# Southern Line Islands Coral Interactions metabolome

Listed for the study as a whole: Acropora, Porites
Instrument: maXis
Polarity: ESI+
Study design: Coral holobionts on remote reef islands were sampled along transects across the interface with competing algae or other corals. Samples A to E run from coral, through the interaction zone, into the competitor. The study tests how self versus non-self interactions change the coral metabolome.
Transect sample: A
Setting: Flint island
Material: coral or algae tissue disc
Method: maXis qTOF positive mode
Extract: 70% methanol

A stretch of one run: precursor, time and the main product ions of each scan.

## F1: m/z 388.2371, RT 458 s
- 113.0561 (71%)
- 124.0826 (92%)
- 134.0964 (59%)
- 137.0583 (53%)
- 149.8960 (58%)
- 176.1078 (61%)
- 189.0520 (53%)
- 192.0440 (57%)
- 193.1572 (63%)
- 208.0018 (57%)
- 212.1357 (53%)
- 235.1334 (58%)
- 257.0629 (73%)
- 276.1159 (59%)
- 302.2122 (59%)
- 313.1042 (100%)
- 341.1784 (83%)
- 373.2085 (54%)

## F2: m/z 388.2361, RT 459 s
- 112.9928 (48%)
- 119.0814 (49%)
- 121.1083 (51%)
- 131.0807 (52%)
- 134.0968 (100%)
- 136.0770 (49%)
- 141.0535 (53%)
- 147.9628 (49%)
- 149.1150 (59%)
- 177.1073 (51%)
- 185.0833 (58%)
- 194.1131 (52%)
- 252.9537 (53%)
- 276.1140 (56%)
- 291.8637 (56%)
- 305.0880 (59%)
- 315.2357 (59%)
- 341.1882 (52%)

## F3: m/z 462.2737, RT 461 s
- 112.1206 (30%)
- 123.0451 (31%)
- 127.0782 (29%)
- 141.1288 (28%)
- 190.0113 (29%)
- 209.1162 (29%)
- 241.1074 (30%)
- 241.1291 (28%)
- 242.9839 (30%)
- 257.1015 (32%)
- 265.1388 (26%)
- 298.1056 (30%)
- 350.1518 (46%)
- 353.2238 (33%)
- 402.2588 (55%)
- 403.2895 (32%)
- 407.2907 (30%)
- 462.2804 (100%)

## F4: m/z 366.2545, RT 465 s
- 55.8927 (47%)
- 104.0455 (56%)
- 106.0590 (48%)
- 107.0493 (52%)
- 111.0439 (48%)
- 121.0965 (81%)
- 141.0670 (48%)
- 149.0976 (100%)
- 149.1207 (55%)
- 167.1045 (48%)
- 176.1067 (83%)
- 194.1153 (74%)
- 229.0326 (48%)
- 242.0691 (49%)
- 249.0398 (57%)
- 321.1462 (48%)
- 343.2179 (52%)
- 347.1371 (52%)

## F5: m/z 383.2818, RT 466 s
- 57.9771 (51%)
- 94.0647 (41%)
- 149.1171 (42%)
- 155.1065 (41%)
- 163.0055 (57%)
- 167.1045 (46%)
- 176.1073 (100%)
- 183.0636 (48%)
- 197.0241 (41%)
- 205.1353 (43%)
- 230.0277 (41%)
- 231.9395 (48%)
- 235.1394 (43%)
- 241.1533 (52%)
- 249.0398 (52%)
- 309.0389 (58%)
- 341.2015 (58%)
- 381.2217 (47%)

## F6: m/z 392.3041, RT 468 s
- 131.0806 (12%)
- 133.0569 (14%)
- 136.0769 (12%)
- 137.0771 (13%)
- 151.0607 (12%)
- 152.0335 (12%)
- 191.0443 (14%)
- 195.1014 (11%)
- 211.1329 (14%)
- 240.1719 (13%)
- 243.1764 (12%)
- 262.1776 (100%)
- 263.1834 (44%)
- 264.1868 (14%)
- 277.1831 (12%)
- 295.1096 (12%)
- 373.2337 (12%)
- 390.2587 (26%)

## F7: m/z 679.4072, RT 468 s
- 108.0879 (93%)
- 143.9614 (100%)
- 184.0704 (91%)
- 277.1102 (75%)
- 311.2021 (75%)
- 336.2477 (80%)
- 337.1534 (95%)
- 343.2143 (96%)
- 361.2820 (80%)
- 374.3055 (98%)
- 393.1990 (75%)
- 422.2519 (85%)
- 424.8285 (76%)
- 430.4178 (76%)
- 436.6633 (85%)
- 503.1798 (76%)
- 526.3401 (85%)
- 629.0250 (80%)

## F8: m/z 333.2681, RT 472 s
- 105.0735 (8%)
- 108.0816 (7%)
- 111.0441 (9%)
- 119.0874 (8%)
- 120.0890 (7%)
- 121.1010 (8%)
- 151.0950 (7%)
- 152.1068 (6%)
- 182.1135 (7%)
- 185.8638 (8%)
- 188.0710 (6%)
- 192.1628 (8%)
- 195.0909 (12%)
- 205.0074 (7%)
- 224.1274 (100%)
- 225.1428 (8%)
- 259.1865 (7%)
- 311.1915 (7%)

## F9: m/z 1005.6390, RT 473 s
- 226.9533 (9%)
- 238.1465 (10%)
- 294.9796 (10%)
- 326.9079 (9%)
- 373.2065 (24%)
- 373.2755 (16%)
- 373.9551 (10%)
- 374.3028 (100%)
- 375.2520 (10%)
- 375.3101 (31%)
- 377.2571 (12%)
- 378.3423 (10%)
- 539.3282 (9%)
- 653.3470 (14%)
- 654.3318 (11%)
- 697.7112 (9%)
- 701.7917 (10%)
- 904.1187 (9%)

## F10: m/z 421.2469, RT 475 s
- 125.0590 (41%)
- 135.0268 (24%)
- 135.0442 (23%)
- 153.0527 (100%)
- 154.0554 (28%)
- 171.0678 (35%)
- 172.0679 (21%)
- 182.1161 (19%)
- 189.0873 (18%)
- 193.0905 (25%)
- 203.0338 (24%)
- 309.1356 (21%)
- 309.2031 (22%)
- 337.4011 (18%)
- 361.2406 (19%)
- 401.3264 (21%)
- 419.3035 (66%)
- 421.2511 (42%)

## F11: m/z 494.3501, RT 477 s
- 107.0907 (20%)
- 155.0073 (17%)
- 177.0463 (19%)
- 207.1246 (17%)
- 209.0886 (17%)
- 251.1556 (16%)
- 281.2507 (20%)
- 283.1666 (16%)
- 299.1307 (17%)
- 322.3455 (100%)
- 323.3509 (38%)
- 337.2339 (16%)
- 340.3573 (30%)
- 341.3631 (23%)
- 349.2772 (16%)
- 421.2588 (17%)
- 436.3973 (17%)
- 491.3067 (20%)

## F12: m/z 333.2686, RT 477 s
- 64.0098 (6%)
- 106.0633 (6%)
- 107.0516 (6%)
- 110.0940 (6%)
- 125.0602 (7%)
- 147.0803 (5%)
- 150.0863 (5%)
- 152.1084 (8%)
- 153.0907 (6%)
- 183.1199 (5%)
- 194.0815 (9%)
- 195.0870 (15%)
- 198.1072 (7%)
- 206.1176 (5%)
- 212.9165 (6%)
- 224.1278 (100%)
- 237.1034 (6%)
- 331.2033 (5%)

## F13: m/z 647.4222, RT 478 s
- 134.1035 (10%)
- 137.0590 (11%)
- 209.0826 (11%)
- 233.1235 (11%)
- 254.1545 (12%)
- 277.1562 (9%)
- 327.2093 (23%)
- 338.2688 (9%)
- 343.1934 (100%)
- 344.2002 (31%)
- 345.2155 (13%)
- 361.2043 (33%)
- 363.2219 (11%)
- 376.2954 (12%)
- 408.7538 (11%)
- 593.3680 (11%)
- 644.4382 (9%)
- 645.4543 (10%)

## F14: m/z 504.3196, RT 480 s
- 112.0321 (33%)
- 123.0406 (50%)
- 162.9778 (36%)
- 171.1166 (36%)
- 207.1416 (43%)
- 218.9998 (36%)
- 224.1255 (33%)
- 236.1283 (51%)
- 239.0903 (33%)
- 277.1431 (39%)
- 332.1779 (49%)
- 444.3102 (61%)
- 445.3171 (37%)
- 460.1028 (34%)
- 463.1897 (36%)
- 501.3774 (47%)
- 502.3702 (50%)
- 504.3216 (100%)

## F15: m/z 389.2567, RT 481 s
- 103.1057 (20%)
- 105.0693 (24%)
- 141.0530 (20%)
- 144.0018 (20%)
- 149.0248 (20%)
- 154.0697 (24%)
- 212.0082 (27%)
- 223.1223 (25%)
- 249.1028 (19%)
- 277.1033 (19%)
- 299.1475 (20%)
- 313.1994 (19%)
- 343.1965 (100%)
- 344.2024 (19%)
- 345.1962 (26%)
- 351.2137 (36%)
- 361.2309 (20%)
- 389.2512 (42%)

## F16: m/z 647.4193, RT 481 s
- 149.1002 (19%)
- 159.0781 (18%)
- 260.0458 (15%)
- 314.0665 (17%)
- 330.2088 (15%)
- 335.2162 (48%)
- 343.1970 (100%)
- 344.1973 (42%)
- 345.2065 (21%)
- 345.2672 (16%)
- 347.1806 (16%)
- 361.1973 (37%)
- 367.2761 (15%)
- 374.3206 (17%)
- 391.2868 (15%)
- 412.6826 (20%)
- 533.2161 (16%)
- 647.4210 (18%)

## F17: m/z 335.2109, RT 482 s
- 94.0628 (4%)
- 119.0846 (5%)
- 121.1009 (7%)
- 123.0802 (4%)
- 136.0605 (5%)
- 137.0979 (5%)
- 161.0952 (4%)
- 173.1324 (6%)
- 195.0929 (8%)
- 196.0504 (5%)
- 224.1282 (100%)
- 224.1945 (5%)
- 225.1296 (14%)
- 226.1290 (8%)
- 236.1111 (5%)
- 240.1716 (5%)
- 243.0923 (5%)
- 295.1948 (5%)

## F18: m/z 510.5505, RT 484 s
- 95.0869 (59%)
- 104.1086 (100%)
- 146.0947 (63%)
- 175.1104 (67%)
- 180.0756 (59%)
- 181.0549 (66%)
- 224.1406 (58%)
- 258.2820 (63%)
- 295.1576 (59%)
- 299.1346 (70%)
- 299.2030 (55%)
- 305.2236 (59%)
- 326.2427 (65%)
- 371.2238 (61%)
- 448.2747 (80%)
- 451.2507 (81%)
- 489.2888 (60%)
- 508.3284 (78%)

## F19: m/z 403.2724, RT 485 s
- 95.0907 (39%)
- 104.1066 (45%)
- 107.0853 (35%)
- 109.0626 (46%)
- 133.0798 (40%)
- 136.0745 (38%)
- 136.1163 (41%)
- 153.0240 (36%)
- 154.0550 (44%)
- 182.0923 (34%)
- 189.1671 (43%)
- 195.1013 (37%)
- 207.0242 (41%)
- 237.0817 (40%)
- 317.1606 (63%)
- 343.1962 (59%)
- 401.1838 (37%)
- 401.3027 (100%)

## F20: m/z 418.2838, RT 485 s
- 125.0610 (21%)
- 135.0405 (20%)
- 138.9641 (21%)
- 153.0558 (100%)
- 154.0574 (23%)
- 171.0653 (55%)
- 207.1345 (20%)
- 221.1171 (20%)
- 228.1361 (24%)
- 249.1055 (20%)
- 263.0717 (22%)
- 309.1289 (33%)
- 329.2584 (20%)
- 347.2118 (20%)
- 361.2320 (26%)
- 376.2100 (21%)
- 401.3065 (24%)
- 418.2852 (40%)

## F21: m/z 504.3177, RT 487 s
- 174.0582 (25%)
- 175.1116 (21%)
- 181.0865 (21%)
- 195.1458 (19%)
- 197.0795 (27%)
- 205.1384 (26%)
- 236.1268 (43%)
- 237.1251 (30%)
- 255.0947 (20%)
- 332.1803 (30%)
- 388.2520 (22%)
- 415.2965 (24%)
- 436.2556 (19%)
- 444.3113 (23%)
- 447.2763 (24%)
- 501.2928 (21%)
- 501.3709 (30%)
- 504.3235 (100%)

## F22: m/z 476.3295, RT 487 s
- 150.1447 (8%)
- 173.1194 (9%)
- 175.1550 (8%)
- 207.1354 (10%)
- 209.1230 (8%)
- 209.1575 (11%)
- 221.1563 (12%)
- 223.1343 (8%)
- 269.2282 (10%)
- 305.1364 (8%)
- 305.2500 (12%)
- 342.3481 (8%)
- 343.1947 (100%)
- 344.1941 (49%)
- 361.2034 (26%)
- 363.1731 (11%)
- 376.2496 (10%)
- 476.3293 (12%)

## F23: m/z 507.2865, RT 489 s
- 64.0209 (41%)
- 162.9791 (42%)
- 181.0972 (49%)
- 181.1293 (44%)
- 197.0798 (43%)
- 219.0012 (61%)
- 277.1266 (46%)
- 291.1871 (44%)
- 332.1794 (72%)
- 333.2759 (42%)
- 405.8337 (42%)
- 429.2842 (79%)
- 444.3044 (53%)
- 445.3224 (50%)
- 447.2770 (62%)
- 489.2878 (79%)
- 505.3303 (97%)
- 507.2937 (100%)

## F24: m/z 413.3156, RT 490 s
- 111.1111 (31%)
- 119.0811 (31%)
- 137.0606 (31%)
- 153.0554 (100%)
- 154.0548 (31%)
- 164.1063 (34%)
- 192.1019 (28%)
- 207.0727 (36%)
- 211.1772 (31%)
- 249.1090 (29%)
- 258.0883 (34%)
- 343.2139 (34%)
- 347.1707 (30%)
- 357.2072 (35%)
- 369.2181 (54%)
- 369.8553 (34%)
- 378.2857 (34%)
- 397.4130 (39%)

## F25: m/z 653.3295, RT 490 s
- 168.0734 (23%)
- 193.1102 (26%)
- 205.1183 (21%)
- 226.9515 (22%)
- 253.1400 (22%)
- 263.1684 (27%)
- 267.1223 (100%)
- 318.1643 (25%)
- 323.1867 (93%)
- 327.9989 (22%)
- 345.2382 (23%)
- 346.1775 (23%)
- 348.1987 (21%)
- 415.1756 (35%)
- 490.2486 (23%)
- 495.3652 (23%)
- 637.3075 (32%)
- 651.2389 (25%)

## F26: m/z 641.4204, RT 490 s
- 101.0625 (71%)
- 106.0468 (79%)
- 134.0066 (69%)
- 186.1215 (100%)
- 217.1218 (69%)
- 223.9346 (66%)
- 226.9830 (66%)
- 235.1283 (77%)
- 244.1609 (66%)
- 303.2234 (79%)
- 325.2327 (71%)
- 335.2552 (77%)
- 403.2802 (68%)
- 412.2661 (79%)
- 432.2444 (74%)
- 538.3436 (76%)
- 626.5905 (68%)
- 639.4188 (85%)

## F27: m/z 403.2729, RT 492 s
- 108.0896 (65%)
- 115.1010 (92%)
- 136.0719 (70%)
- 152.0601 (67%)
- 152.1507 (70%)
- 170.1101 (73%)
- 183.1301 (71%)
- 198.0954 (73%)
- 199.1473 (79%)
- 287.0744 (76%)
- 289.1326 (67%)
- 291.1151 (75%)
- 331.2052 (100%)
- 345.2170 (75%)
- 356.2556 (97%)
- 369.2139 (94%)
- 371.2517 (81%)
- 401.2979 (73%)

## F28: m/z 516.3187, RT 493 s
- 158.9598 (26%)
- 174.8097 (29%)
- 193.0822 (26%)
- 196.0696 (25%)
- 202.1236 (45%)
- 213.0798 (40%)
- 230.1132 (57%)
- 249.1370 (35%)
- 266.1382 (100%)
- 267.1448 (40%)
- 307.1974 (26%)
- 321.1495 (28%)
- 344.1815 (39%)
- 369.2108 (49%)
- 404.2007 (25%)
- 417.1863 (25%)
- 456.3096 (55%)
- 514.3462 (28%)

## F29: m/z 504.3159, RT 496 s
- 97.1022 (70%)
- 181.0782 (75%)
- 181.1237 (75%)
- 195.1038 (75%)
- 197.0827 (83%)
- 205.1552 (68%)
- 209.1860 (64%)
- 218.1229 (64%)
- 219.0010 (71%)
- 248.1234 (70%)
- 275.1219 (66%)
- 333.1865 (66%)
- 335.2248 (83%)
- 351.2619 (70%)
- 392.2105 (83%)
- 437.3073 (68%)
- 489.3276 (64%)
- 502.3338 (100%)

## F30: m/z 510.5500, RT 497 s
- 111.0461 (55%)
- 179.0777 (56%)
- 192.1377 (43%)
- 199.0801 (50%)
- 205.0840 (71%)
- 235.0692 (47%)
- 244.1888 (42%)
- 249.1435 (49%)
- 254.2809 (83%)
- 266.1440 (78%)
- 335.2588 (43%)
- 372.1707 (42%)
- 423.1024 (61%)
- 441.3123 (42%)
- 444.2105 (44%)
- 463.2727 (46%)
- 492.5466 (100%)
- 508.3460 (43%)

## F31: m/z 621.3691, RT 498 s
- 130.1251 (40%)
- 151.1437 (30%)
- 192.8004 (30%)
- 224.1342 (39%)
- 243.1325 (30%)
- 261.0769 (30%)
- 279.0880 (32%)
- 295.9440 (29%)
- 307.1489 (58%)
- 309.1793 (34%)
- 311.1562 (30%)
- 335.2174 (100%)
- 351.2219 (47%)
- 356.8798 (30%)
- 447.3286 (34%)
- 520.3925 (29%)
- 564.3452 (53%)
- 618.3814 (29%)

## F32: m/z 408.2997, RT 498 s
- 107.0493 (37%)
- 111.1111 (37%)
- 122.0610 (36%)
- 125.0666 (43%)
- 148.1106 (43%)
- 149.0952 (44%)
- 164.1064 (55%)
- 169.0254 (54%)
- 176.1060 (72%)
- 178.1219 (75%)
- 182.9983 (41%)
- 185.9883 (38%)
- 222.1836 (39%)
- 228.9814 (37%)
- 250.1792 (100%)
- 278.2174 (54%)
- 371.2114 (39%)
- 406.2382 (36%)

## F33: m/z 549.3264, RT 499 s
- 123.0426 (52%)
- 207.0612 (52%)
- 225.0797 (65%)
- 235.1027 (61%)
- 276.1671 (64%)
- 286.2995 (53%)
- 291.1840 (53%)
- 365.1732 (51%)
- 377.1938 (99%)
- 378.2041 (53%)
- 378.2191 (52%)
- 420.2086 (52%)
- 435.2482 (53%)
- 448.2752 (51%)
- 489.3228 (100%)
- 492.5530 (51%)
- 503.4156 (94%)
- 547.3808 (67%)

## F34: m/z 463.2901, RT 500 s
- 95.0827 (52%)
- 113.0601 (43%)
- 116.9985 (58%)
- 163.0486 (45%)
- 195.1231 (46%)
- 250.1590 (53%)
- 283.6985 (47%)
- 305.2434 (48%)
- 333.1661 (56%)
- 333.2642 (45%)
- 349.2255 (46%)
- 351.1822 (76%)
- 351.2258 (61%)
- 362.2652 (46%)
- 379.2962 (43%)
- 424.7687 (47%)
- 461.3166 (77%)
- 461.3545 (100%)

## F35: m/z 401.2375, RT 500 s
- 113.0601 (85%)
- 114.0953 (98%)
- 119.0853 (70%)
- 125.0576 (76%)
- 135.0823 (91%)
- 136.9299 (72%)
- 151.1092 (100%)
- 159.0125 (87%)
- 161.9829 (69%)
- 176.1173 (98%)
- 185.0150 (76%)
- 217.0306 (87%)
- 233.1898 (78%)
- 291.1219 (69%)
- 330.2009 (80%)
- 331.2072 (69%)
- 335.2474 (96%)
- 399.2069 (80%)

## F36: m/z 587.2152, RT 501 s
- 90.0318 (69%)
- 216.1432 (66%)
- 247.2276 (69%)
- 263.1253 (71%)
- 263.1714 (74%)
- 266.1245 (91%)
- 278.1386 (100%)
- 293.2008 (69%)
- 332.1753 (67%)
- 421.2524 (87%)
- 482.2139 (76%)
- 483.2206 (71%)
- 511.2117 (70%)
- 526.3254 (77%)
- 527.2056 (83%)
- 528.3254 (67%)
- 585.3812 (99%)
- 585.4034 (76%)

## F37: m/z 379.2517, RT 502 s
- 52.9953 (35%)
- 98.9823 (42%)
- 111.1195 (36%)
- 139.0812 (39%)
- 147.1162 (40%)
- 148.1222 (33%)
- 153.0214 (30%)
- 155.0091 (55%)
- 198.1124 (36%)
- 239.0407 (39%)
- 294.2139 (31%)
- 295.1930 (100%)
- 301.1403 (31%)
- 313.2047 (87%)
- 314.2044 (31%)
- 332.2225 (39%)
- 333.2390 (30%)
- 360.2491 (40%)

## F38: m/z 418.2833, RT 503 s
- 133.0613 (66%)
- 145.0618 (69%)
- 149.1001 (78%)
- 166.0642 (66%)
- 190.1180 (66%)
- 231.0069 (71%)
- 232.0882 (66%)
- 234.0907 (85%)
- 239.0901 (69%)
- 242.0878 (68%)
- 291.2004 (68%)
- 313.2179 (78%)
- 318.2389 (68%)
- 344.2102 (72%)
- 360.2947 (68%)
- 371.2154 (82%)
- 375.6733 (71%)
- 403.1950 (100%)

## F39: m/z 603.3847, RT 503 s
- 159.1207 (79%)
- 173.1283 (77%)
- 191.1541 (77%)
- 197.1192 (82%)
- 215.1875 (92%)
- 246.1461 (88%)
- 297.1403 (79%)
- 303.1679 (79%)
- 310.1754 (80%)
- 337.1201 (80%)
- 345.2111 (100%)
- 425.2054 (79%)
- 524.3914 (77%)
- 542.3466 (95%)
- 543.3775 (95%)
- 545.3795 (100%)
- 570.3474 (82%)
- 601.3962 (91%)

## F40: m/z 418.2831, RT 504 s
- 101.0545 (61%)
- 111.0503 (71%)
- 133.1027 (65%)
- 165.0500 (56%)
- 219.2033 (67%)
- 220.1414 (58%)
- 241.1195 (82%)
- 246.0837 (62%)
- 252.1309 (71%)
- 271.0764 (69%)
- 306.1766 (58%)
- 307.1456 (61%)
- 313.2014 (100%)
- 331.2120 (60%)
- 343.1992 (64%)
- 343.2656 (74%)
- 363.2287 (62%)
- 371.2325 (83%)

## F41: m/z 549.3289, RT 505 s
- 145.1026 (28%)
- 216.1346 (28%)
- 217.1277 (43%)
- 235.1304 (31%)
- 252.1245 (31%)
- 258.1497 (42%)
- 322.1648 (61%)
- 323.0862 (28%)
- 377.1989 (36%)
- 378.1871 (36%)
- 378.2350 (43%)
- 437.2204 (34%)
- 438.2364 (29%)
- 489.3282 (40%)
- 547.3508 (36%)
- 547.3825 (40%)
- 547.4621 (36%)
- 549.3346 (100%)

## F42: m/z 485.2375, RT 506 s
- 109.0998 (38%)
- 155.0098 (38%)
- 165.0854 (38%)
- 211.1509 (38%)
- 213.1309 (39%)
- 221.9255 (38%)
- 245.0541 (38%)
- 255.2786 (41%)
- 295.1978 (45%)
- 315.1547 (56%)
- 347.1444 (100%)
- 353.1182 (44%)
- 371.2244 (54%)
- 443.7489 (40%)
- 447.3536 (38%)
- 482.5304 (67%)
- 483.3491 (64%)
- 483.5286 (43%)

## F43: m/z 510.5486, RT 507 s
- 104.1060 (49%)
- 123.0357 (44%)
- 124.9996 (56%)
- 145.0974 (55%)
- 161.1377 (59%)
- 189.1309 (44%)
- 200.1088 (44%)
- 228.0873 (53%)
- 248.1249 (100%)
- 254.2997 (46%)
- 255.2878 (70%)
- 275.1280 (44%)
- 282.1381 (48%)
- 286.0901 (45%)
- 297.6887 (45%)
- 377.2383 (69%)
- 491.3276 (44%)
- 492.5472 (97%)

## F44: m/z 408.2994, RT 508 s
- 136.0729 (19%)
- 137.0818 (13%)
- 147.1163 (13%)
- 150.0899 (32%)
- 151.0958 (13%)
- 164.1068 (17%)
- 166.1219 (12%)
- 167.1047 (13%)
- 176.1071 (12%)
- 178.1203 (40%)
- 194.1178 (17%)
- 206.1493 (21%)
- 222.1089 (13%)
- 236.1602 (11%)
- 250.1768 (100%)
- 251.1818 (11%)
- 266.1727 (16%)
- 371.2264 (11%)

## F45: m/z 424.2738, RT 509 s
- 95.0868 (51%)
- 134.1081 (42%)
- 135.1172 (68%)
- 140.1396 (42%)
- 149.1123 (40%)
- 166.1193 (43%)
- 176.1100 (43%)
- 194.1203 (100%)
- 231.1795 (42%)
- 249.1060 (43%)
- 295.1930 (56%)
- 313.2014 (47%)
- 313.2286 (48%)
- 333.1777 (42%)
- 347.2821 (40%)
- 363.2933 (50%)
- 370.7134 (42%)
- 421.2583 (45%)

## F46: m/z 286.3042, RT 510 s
- 102.0674 (20%)
- 111.0418 (27%)
- 116.1077 (20%)
- 120.9979 (21%)
- 124.1113 (24%)
- 130.0728 (21%)
- 131.0713 (25%)
- 147.1258 (24%)
- 150.0981 (18%)
- 154.0572 (18%)
- 185.1231 (25%)
- 191.1072 (19%)
- 224.1401 (22%)
- 229.1049 (25%)
- 268.1870 (18%)
- 275.0790 (20%)
- 284.2957 (100%)
- 284.3229 (21%)

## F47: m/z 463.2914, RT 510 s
- 99.0437 (48%)
- 121.1052 (56%)
- 123.1177 (52%)
- 135.0523 (56%)
- 142.0190 (87%)
- 149.1341 (48%)
- 197.0436 (53%)
- 220.0792 (61%)
- 232.1291 (77%)
- 236.1354 (49%)
- 258.8113 (50%)
- 262.1006 (51%)
- 294.3129 (54%)
- 306.2020 (100%)
- 308.2311 (51%)
- 351.1798 (61%)
- 461.3351 (64%)
- 461.3720 (60%)

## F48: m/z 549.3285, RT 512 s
- 137.1304 (28%)
- 178.0988 (18%)
- 181.1290 (17%)
- 207.0639 (22%)
- 322.1627 (24%)
- 335.1966 (16%)
- 377.1906 (34%)
- 378.2233 (25%)
- 393.2691 (17%)
- 405.2036 (17%)
- 437.2204 (24%)
- 439.2281 (20%)
- 477.2572 (17%)
- 489.3184 (41%)
- 490.3414 (20%)
- 546.3737 (22%)
- 547.3381 (27%)
- 549.3354 (100%)

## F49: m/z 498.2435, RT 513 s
- 142.9361 (34%)
- 165.1651 (38%)
- 169.1252 (31%)
- 195.1373 (34%)
- 223.1490 (34%)
- 313.1444 (49%)
- 341.1825 (100%)
- 342.1968 (58%)
- 347.1419 (41%)
- 361.1675 (36%)
- 362.1672 (38%)
- 366.3496 (35%)
- 382.6805 (35%)
- 413.2446 (35%)
- 413.3862 (31%)
- 433.1841 (35%)
- 458.9845 (33%)
- 495.3133 (57%)

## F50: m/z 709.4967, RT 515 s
- 107.0946 (12%)
- 157.1033 (11%)
- 159.1181 (14%)
- 299.1437 (12%)
- 321.1604 (17%)
- 325.2217 (13%)
- 327.1484 (12%)
- 346.1698 (12%)
- 361.1524 (12%)
- 377.2406 (100%)
- 378.2394 (15%)
- 423.3151 (12%)
- 486.2460 (14%)
- 529.4213 (12%)
- 705.4967 (12%)
- 706.4169 (19%)
- 706.9888 (15%)
- 707.4277 (16%)

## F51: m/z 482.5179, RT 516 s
- 121.1052 (46%)
- 123.0494 (33%)
- 135.0824 (41%)
- 143.1074 (36%)
- 147.1210 (35%)
- 159.1180 (37%)
- 204.9785 (42%)
- 230.2481 (34%)
- 237.1396 (33%)
- 249.2439 (34%)
- 254.1573 (41%)
- 254.2832 (83%)
- 293.1905 (37%)
- 321.1782 (34%)
- 371.2304 (36%)
- 439.1301 (33%)
- 464.5236 (100%)
- 480.3040 (41%)

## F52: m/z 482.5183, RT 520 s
- 92.0009 (31%)
- 116.0541 (33%)
- 123.1177 (47%)
- 179.0963 (40%)
- 187.1519 (27%)
- 207.0783 (32%)
- 226.2607 (44%)
- 227.2588 (28%)
- 254.2824 (100%)
- 258.2764 (49%)
- 259.0418 (34%)
- 273.1709 (30%)
- 274.1125 (30%)
- 286.3230 (39%)
- 298.1634 (31%)
- 313.1391 (28%)
- 435.3282 (30%)
- 464.5178 (47%)

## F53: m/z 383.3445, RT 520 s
- 95.0944 (42%)
- 97.1021 (29%)
- 98.9843 (31%)
- 109.1017 (100%)
- 119.0876 (39%)
- 123.1177 (29%)
- 165.0908 (29%)
- 173.1348 (33%)
- 179.1815 (34%)
- 180.1179 (34%)
- 217.1216 (30%)
- 219.1382 (34%)
- 223.0656 (33%)
- 223.1280 (31%)
- 266.9367 (31%)
- 297.1229 (29%)
- 341.2437 (37%)
- 369.1471 (29%)

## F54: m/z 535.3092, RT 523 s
- 107.0485 (59%)
- 123.0468 (62%)
- 153.0556 (58%)
- 205.1506 (56%)
- 207.2154 (57%)
- 213.0696 (54%)
- 227.1144 (54%)
- 243.0668 (61%)
- 254.1396 (56%)
- 256.2618 (59%)
- 269.1391 (64%)
- 291.1589 (64%)
- 293.2207 (56%)
- 296.1557 (59%)
- 403.2982 (58%)
- 414.2801 (67%)
- 533.4041 (100%)
- 533.4595 (62%)

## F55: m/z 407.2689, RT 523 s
- 98.0634 (38%)
- 124.1088 (42%)
- 131.0842 (40%)
- 165.0854 (41%)
- 176.1489 (38%)
- 179.0662 (39%)
- 183.0437 (39%)
- 221.1904 (38%)
- 222.1179 (45%)
- 252.0290 (38%)
- 263.1290 (39%)
- 270.9282 (38%)
- 281.1961 (43%)
- 295.1495 (70%)
- 353.1625 (41%)
- 387.2017 (38%)
- 387.2566 (38%)
- 405.2534 (100%)

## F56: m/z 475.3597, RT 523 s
- 50.9918 (25%)
- 116.0509 (24%)
- 140.0686 (26%)
- 143.0190 (26%)
- 165.0880 (23%)
- 177.0879 (23%)
- 177.1329 (31%)
- 179.0693 (26%)
- 195.0701 (30%)
- 263.1677 (24%)
- 293.0537 (23%)
- 329.2790 (27%)
- 349.2720 (26%)
- 382.1542 (25%)
- 458.3398 (27%)
- 472.4734 (24%)
- 473.3300 (37%)
- 473.3978 (100%)

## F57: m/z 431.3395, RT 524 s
- 90.9765 (60%)
- 149.1289 (45%)
- 166.9653 (60%)
- 170.9312 (60%)
- 179.1439 (62%)
- 227.1714 (50%)
- 248.1512 (50%)
- 259.1695 (45%)
- 261.1568 (46%)
- 277.1422 (46%)
- 277.1787 (46%)
- 319.1939 (48%)
- 333.2748 (46%)
- 372.2275 (52%)
- 373.2305 (45%)
- 414.3044 (69%)
- 429.2896 (100%)
- 431.3459 (71%)

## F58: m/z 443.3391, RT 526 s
- 92.0601 (17%)
- 105.0672 (14%)
- 111.1194 (17%)
- 143.1002 (14%)
- 163.0360 (13%)
- 199.0604 (16%)
- 215.1436 (16%)
- 333.1228 (16%)
- 369.1969 (22%)
- 380.4215 (17%)
- 384.1808 (13%)
- 399.1446 (18%)
- 399.2321 (13%)
- 401.2510 (14%)
- 401.3427 (22%)
- 423.3858 (13%)
- 441.2160 (14%)
- 441.3558 (100%)

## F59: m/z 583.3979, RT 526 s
- 121.0980 (51%)
- 123.1155 (56%)
- 133.1035 (52%)
- 145.1017 (84%)
- 173.0956 (100%)
- 173.1331 (66%)
- 175.1478 (55%)
- 196.1255 (55%)
- 238.7699 (57%)
- 249.1026 (52%)
- 283.2074 (69%)
- 292.2318 (61%)
- 314.0732 (55%)
- 315.2348 (52%)
- 344.1619 (53%)
- 347.2368 (55%)
- 398.8703 (51%)
- 511.2115 (52%)

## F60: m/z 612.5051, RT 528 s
- 114.8983 (61%)
- 155.1089 (60%)
- 171.1033 (61%)
- 175.1504 (58%)
- 179.1176 (57%)
- 224.1609 (71%)
- 243.2100 (80%)
- 251.1045 (88%)
- 255.1960 (59%)
- 294.1319 (57%)
- 297.2074 (100%)
- 299.2057 (57%)
- 333.2395 (62%)
- 336.2566 (57%)
- 450.7955 (54%)
- 478.1342 (56%)
- 515.4052 (77%)
- 610.4971 (76%)

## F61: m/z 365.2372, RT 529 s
- 122.1039 (83%)
- 123.0404 (88%)
- 123.0824 (100%)
- 147.1138 (66%)
- 149.0223 (64%)
- 149.1365 (78%)
- 157.1059 (59%)
- 206.0485 (71%)
- 210.0880 (85%)
- 231.0241 (78%)
- 245.0387 (74%)
- 277.0964 (66%)
- 277.1793 (79%)
- 303.1920 (69%)
- 307.1488 (71%)
- 325.1751 (78%)
- 349.1909 (62%)
- 363.1550 (71%)

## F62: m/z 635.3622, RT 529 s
- 155.0130 (47%)
- 169.0501 (51%)
- 170.9602 (45%)
- 171.0617 (48%)
- 191.0742 (44%)
- 207.1070 (52%)
- 226.9467 (89%)
- 233.2326 (46%)
- 235.1394 (50%)
- 250.1782 (56%)
- 251.0884 (54%)
- 264.8273 (47%)
- 311.1032 (76%)
- 323.1718 (44%)
- 575.3582 (45%)
- 575.4187 (61%)
- 632.4056 (68%)
- 633.1599 (100%)

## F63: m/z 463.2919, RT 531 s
- 107.0865 (36%)
- 121.0965 (41%)
- 124.0493 (38%)
- 141.0553 (38%)
- 175.1338 (42%)
- 193.0853 (36%)
- 205.0898 (49%)
- 226.2430 (37%)
- 270.2578 (41%)
- 291.1903 (37%)
- 327.2316 (44%)
- 333.1158 (43%)
- 338.2503 (38%)
- 345.2018 (37%)
- 351.1793 (100%)
- 352.1823 (40%)
- 392.2834 (41%)
- 447.4720 (41%)

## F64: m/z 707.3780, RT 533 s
- 117.0924 (29%)
- 134.9206 (26%)
- 184.0796 (31%)
- 191.1156 (26%)
- 263.1296 (42%)
- 346.2034 (27%)
- 377.2914 (27%)
- 394.2174 (34%)
- 410.4757 (27%)
- 444.3449 (28%)
- 493.7495 (27%)
- 497.2985 (33%)
- 506.4034 (28%)
- 607.4328 (39%)
- 626.2915 (27%)
- 643.4427 (27%)
- 675.4572 (28%)
- 707.3838 (100%)

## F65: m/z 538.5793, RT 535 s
- 111.1195 (24%)
- 113.1174 (28%)
- 153.0485 (28%)
- 198.1825 (24%)
- 258.1713 (27%)
- 262.1103 (28%)
- 264.2058 (27%)
- 276.1166 (24%)
- 280.1164 (25%)
- 282.2691 (32%)
- 287.3142 (24%)
- 294.1320 (38%)
- 345.2670 (31%)
- 436.4957 (26%)
- 482.3698 (24%)
- 525.8553 (24%)
- 536.6132 (100%)
- 536.6607 (26%)

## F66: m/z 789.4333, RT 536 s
- 123.0380 (76%)
- 181.0833 (84%)
- 184.0739 (67%)
- 226.9533 (100%)
- 325.1783 (75%)
- 345.2184 (69%)
- 349.1981 (64%)
- 390.2944 (78%)
- 431.3543 (76%)
- 463.3778 (81%)
- 539.3498 (66%)
- 541.9322 (67%)
- 550.7715 (73%)
- 647.3350 (69%)
- 657.6917 (76%)
- 719.4471 (87%)
- 721.3596 (66%)
- 786.6114 (95%)

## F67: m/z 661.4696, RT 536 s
- 95.0710 (53%)
- 121.1028 (52%)
- 151.0798 (58%)
- 157.0999 (58%)
- 210.1166 (52%)
- 240.1341 (62%)
- 292.1449 (57%)
- 295.1463 (53%)
- 333.2433 (54%)
- 359.2648 (52%)
- 387.3038 (51%)
- 393.2017 (58%)
- 452.4658 (57%)
- 532.3833 (51%)
- 551.3276 (71%)
- 659.5026 (100%)
- 659.5612 (56%)
- 661.4790 (52%)

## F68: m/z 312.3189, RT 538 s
- 97.9905 (27%)
- 123.0446 (21%)
- 125.0619 (20%)
- 130.1238 (24%)
- 147.0845 (22%)
- 168.0988 (34%)
- 171.1148 (21%)
- 179.1093 (31%)
- 197.1243 (22%)
- 210.1284 (25%)
- 222.1031 (25%)
- 226.0478 (24%)
- 227.0874 (19%)
- 233.1038 (34%)
- 268.2974 (21%)
- 287.1753 (22%)
- 310.3111 (49%)
- 312.3216 (100%)

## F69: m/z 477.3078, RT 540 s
- 122.0706 (17%)
- 123.0401 (23%)
- 125.1308 (17%)
- 133.1009 (17%)
- 135.0520 (18%)
- 138.1014 (18%)
- 151.0674 (17%)
- 153.0522 (27%)
- 163.1525 (17%)
- 362.2760 (18%)
- 365.1929 (100%)
- 381.2285 (19%)
- 389.3096 (22%)
- 417.3011 (17%)
- 474.4755 (18%)
- 475.2900 (18%)
- 475.3739 (35%)
- 475.4055 (25%)

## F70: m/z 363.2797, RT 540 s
- 107.0925 (15%)
- 109.0651 (15%)
- 109.1037 (17%)
- 119.0829 (18%)
- 121.1027 (15%)
- 123.0802 (55%)
- 149.1337 (18%)
- 151.1139 (17%)
- 158.9655 (21%)
- 165.1697 (17%)
- 179.1416 (100%)
- 180.1498 (16%)
- 187.1487 (16%)
- 199.9258 (20%)
- 220.1790 (18%)
- 278.1204 (16%)
- 295.1870 (17%)
- 360.3578 (16%)

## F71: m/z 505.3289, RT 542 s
- 134.0687 (34%)
- 163.1427 (29%)
- 171.0981 (30%)
- 206.1599 (34%)
- 233.1353 (32%)
- 255.1324 (30%)
- 278.1575 (36%)
- 303.2161 (30%)
- 393.2157 (53%)
- 415.3913 (100%)
- 441.4041 (30%)
- 446.2640 (38%)
- 458.2809 (31%)
- 485.3958 (37%)
- 486.3938 (41%)
- 502.3793 (59%)
- 503.3417 (89%)
- 503.3984 (74%)

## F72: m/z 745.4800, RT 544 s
- 153.1567 (28%)
- 157.1008 (40%)
- 184.0739 (100%)
- 277.0995 (27%)
- 289.1149 (29%)
- 319.1836 (28%)
- 331.2724 (27%)
- 333.2134 (28%)
- 362.2842 (40%)
- 368.2221 (27%)
- 417.2229 (28%)
- 477.3044 (51%)
- 527.2296 (28%)
- 540.5341 (28%)
- 621.4039 (28%)
- 685.4775 (64%)
- 709.3660 (37%)
- 743.4694 (29%)

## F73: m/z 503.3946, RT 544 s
- 163.0689 (23%)
- 164.0770 (21%)
- 180.0804 (22%)
- 251.1264 (26%)
- 266.1564 (22%)
- 335.2147 (22%)
- 363.1599 (27%)
- 394.1892 (21%)
- 413.3857 (22%)
- 415.3813 (25%)
- 441.3429 (21%)
- 441.4047 (22%)
- 446.3731 (21%)
- 455.1075 (44%)
- 455.8977 (22%)
- 486.4034 (23%)
- 501.3913 (77%)
- 503.3985 (100%)

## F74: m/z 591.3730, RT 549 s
- 122.9106 (49%)
- 137.1354 (42%)
- 182.0897 (40%)
- 193.0855 (42%)
- 252.0869 (46%)
- 293.1366 (50%)
- 326.1347 (42%)
- 372.2597 (43%)
- 405.1820 (42%)
- 466.5036 (47%)
- 478.2641 (42%)
- 479.2556 (73%)
- 480.2653 (100%)
- 501.4267 (48%)
- 554.8212 (46%)
- 588.4282 (41%)
- 589.4051 (79%)
- 589.4776 (45%)
